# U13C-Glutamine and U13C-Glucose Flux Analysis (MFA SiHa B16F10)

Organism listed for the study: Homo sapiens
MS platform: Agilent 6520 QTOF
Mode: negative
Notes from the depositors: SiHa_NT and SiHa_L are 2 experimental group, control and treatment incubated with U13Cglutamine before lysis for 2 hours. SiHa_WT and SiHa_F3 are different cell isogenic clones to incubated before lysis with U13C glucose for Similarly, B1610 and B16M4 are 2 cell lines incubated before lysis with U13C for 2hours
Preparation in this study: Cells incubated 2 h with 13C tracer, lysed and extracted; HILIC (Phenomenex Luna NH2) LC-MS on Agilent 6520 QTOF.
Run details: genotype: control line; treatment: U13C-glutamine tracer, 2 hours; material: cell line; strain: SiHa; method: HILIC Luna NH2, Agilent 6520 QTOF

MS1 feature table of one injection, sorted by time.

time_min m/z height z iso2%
19.12 403.995 2.1e3 - -
19.12 157.123 1.1e3 - -
19.14 176.045 2.7e3 - -
19.17 346.055 2.9e3 - -
19.17 94.981 2.5e3 - -
19.17 177.040 1.4e3 - -
19.17 254.960 1.3e3 - -
19.19 503.998 2.6e3 - -
19.19 294.887 1.9e3 - -
19.19 196.996 1.5e3 - -
19.20 308.837 2.7e3 - -
19.20 254.882 1.3e3 - -
19.20 211.079 1.1e3 - -
19.20 541.947 1.1e3 - -
19.20 368.847 9.7e2 - -
19.22 253.020 1.8e3 - -
19.24 270.930 2.4e3 - -
19.24 485.963 1.4e3 - -
19.27 193.902 1.0e3 - -
19.27 428.832 9.4e2 - -
19.29 59.015 3.0e3 - -
19.29 501.934 1.6e3 - -
19.29 190.900 1.5e3 - -
19.29 193.050 1.2e3 - -
19.29 233.044 1.0e3 - -
19.30 312.983 1.0e3 - -
19.32 214.910 2.4e3 - -
19.34 230.910 1.2e3 - -
19.35 253.022 1.6e3 - -
19.37 285.045 1.6e3 - -
19.39 249.019 1.7e3 - -
19.39 250.873 1.0e3 - -
19.40 272.090 1.3e3 - -
19.40 257.925 1.2e3 - -
19.42 390.249 1.0e3 - -
19.42 259.921 9.4e2 - -
19.44 866.356 1.0e3 2 -
19.44 432.259 9.8e2 - -
19.45 330.897 2.1e3 - -
19.45 177.038 1.3e3 - -
19.47 474.841 1.3e3 - -
19.47 157.124 1.1e3 - -
19.49 308.838 2.5e3 - -
19.49 252.865 1.2e3 - -
19.49 193.055 1.1e3 - -
19.49 374.856 1.0e3 - -
19.52 368.802 1.0e3 - -
19.54 380.001 1.8e3 - -
19.54 322.068 1.5e3 - -
19.54 304.058 1.3e3 - -
19.54 433.930 1.2e3 - -
19.55 417.955 1.2e3 - -
19.55 193.907 1.2e3 - -
19.55 348.843 1.1e3 - -
19.55 424.037 1.0e3 - -
19.57 216.051 2.2e3 - -
19.57 390.252 9.9e2 - -
19.59 254.014 1.0e3 - -
19.60 172.061 1.7e3 - -
19.60 196.060 1.2e3 - -
19.62 395.973 3.2e3 - -
19.62 325.077 1.4e3 - -
19.64 311.092 1.4e3 - -
19.64 982.992 1.2e3 - -
19.64 285.097 1.2e3 - -
19.64 146.037 1.0e3 - -
19.65 270.930 2.8e3 - -
19.65 344.033 1.6e3 - -
19.65 351.860 1.1e3 - -
19.69 308.881 1.4e3 - -
19.69 241.054 9.4e2 - -
19.70 250.869 1.2e3 - -
19.70 432.261 9.5e2 - -
19.72 230.860 2.5e3 - -
19.72 271.095 1.3e3 - -
19.72 146.031 1.1e3 - -
19.72 254.955 9.7e2 - -
19.74 134.971 1.2e3 - -
19.74 475.304 1.2e3 - -
19.75 174.058 1.7e3 - -
19.75 459.307 1.0e3 - -
19.75 193.053 1.0e3 - -
19.77 275.104 1.2e3 - -
19.77 211.075 9.3e2 - -
19.79 376.944 2.4e3 - -
19.80 374.853 1.1e3 - -
19.82 288.907 1.0e3 - -
19.84 308.836 2.6e3 - -
19.84 186.976 2.0e3 - -
19.84 248.972 2.0e3 - -
19.85 134.935 1.4e3 - -
19.87 428.841 1.1e3 - -
19.89 254.885 1.3e3 - -
19.90 272.091 1.3e3 - -
19.90 193.903 1.1e3 - -
19.92 255.233 1.1e3 - -
19.94 249.020 1.7e3 - -
19.94 311.901 1.5e3 - -
19.95 368.804 1.2e3 - -
19.95 461.287 1.1e3 - -
19.97 479.973 1.7e3 - -
19.97 191.022 1.2e3 - -
19.97 443.019 9.3e2 - -
19.99 275.106 1.3e3 - -
19.99 432.264 1.2e3 - -
20.02 330.845 1.5e3 - -
20.02 461.290 9.5e2 - -
20.04 214.910 2.6e3 1 29
20.04 449.289 1.9e3 - -
20.04 254.890 1.5e3 - -
20.04 254.959 1.2e3 - -
20.07 271.100 1.2e3 - -
20.07 332.860 1.1e3 - -
20.07 208.069 1.0e3 - -
20.10 214.913 3.0e3 - -
20.10 250.870 1.3e3 - -
20.12 257.925 1.4e3 - -
20.12 285.046 1.2e3 - -
20.12 193.055 1.2e3 - -
20.14 311.090 1.1e3 - -
20.14 275.109 1.0e3 - -
20.15 211.914 1.4e3 - -
20.15 259.921 1.3e3 - -
20.17 174.059 1.7e3 - -
20.19 288.907 1.2e3 - -
20.20 430.830 1.8e3 1 -
20.20 304.169 9.3e2 - -
20.22 382.548 1.5e3 - -
20.24 286.912 2.4e3 - -
20.24 744.083 1.3e3 - -
20.25 371.538 2.8e3 - -
20.25 503.959 2.2e3 - -
20.25 480.980 1.7e3 - -
20.25 428.836 1.1e3 - -
20.25 380.908 9.4e2 - -
20.27 432.266 9.5e2 - -
20.29 253.019 1.8e3 - -
20.29 322.045 1.7e3 - -
20.30 233.045 9.5e2 - -
20.32 302.049 1.6e3 - -
20.32 557.889 1.3e3 - -
20.34 440.950 2.3e3 - -
20.34 541.926 1.4e3 - -
20.35 271.096 1.1e3 - -
20.35 255.232 1.0e3 - -
20.35 637.889 9.8e2 - -
20.37 564.950 1.6e3 - -
20.37 254.887 1.1e3 - -
20.37 290.957 1.1e3 - -
20.39 320.062 2.6e3 - -
20.39 522.921 2.1e3 - -
20.39 523.929 1.7e3 - -
20.39 302.051 1.5e3 - -
20.39 330.844 1.2e3 - -
20.39 275.108 1.0e3 - -
20.39 273.008 9.7e2 - -
20.40 436.970 2.3e3 - -
20.40 150.942 2.1e3 - -
20.40 596.824 1.2e3 1 -
20.40 299.957 1.2e3 - -
20.40 611.142 9.8e2 - -
20.42 424.975 2.4e3 - -
20.42 251.962 2.2e3 - -
20.42 638.874 1.2e3 - -
20.42 526.925 1.1e3 - -
20.42 489.994 1.0e3 - -
20.42 177.898 1.0e3 - -
20.42 134.936 1.0e3 - -
20.44 524.927 2.1e3 - -
20.44 263.999 1.7e3 - -
20.44 493.946 1.4e3 2 -
20.44 176.972 1.3e3 - -
20.44 384.984 1.2e3 - -
20.44 431.834 9.3e2 - -
20.45 311.093 1.9e3 - -
20.45 371.871 1.5e3 - -
20.45 512.932 1.1e3 2 -
20.47 564.941 1.5e3 - -
20.47 78.960 1.3e3 - -
20.47 567.923 1.2e3 - -
20.47 645.918 1.1e3 - -
20.47 350.958 9.9e2 2 -
20.49 158.925 3.2e3 - -
20.49 505.459 3.0e3 - -
20.49 440.945 2.7e3 - -
20.49 625.929 1.4e3 - -
20.49 535.429 1.3e3 - -
20.49 543.414 1.1e3 - -
20.49 394.897 1.1e3 - -
20.49 275.881 1.1e3 - -
20.49 374.856 1.0e3 - -
20.50 485.972 2.3e3 - -
20.50 524.438 2.1e3 - -
20.50 522.918 1.7e3 - -
20.50 580.867 1.7e3 2 -
20.50 341.451 1.2e3 - -
20.50 312.468 1.2e3 - -
20.50 526.920 1.2e3 - -
20.52 276.880 1.9e3 - -
20.52 248.970 1.6e3 - -
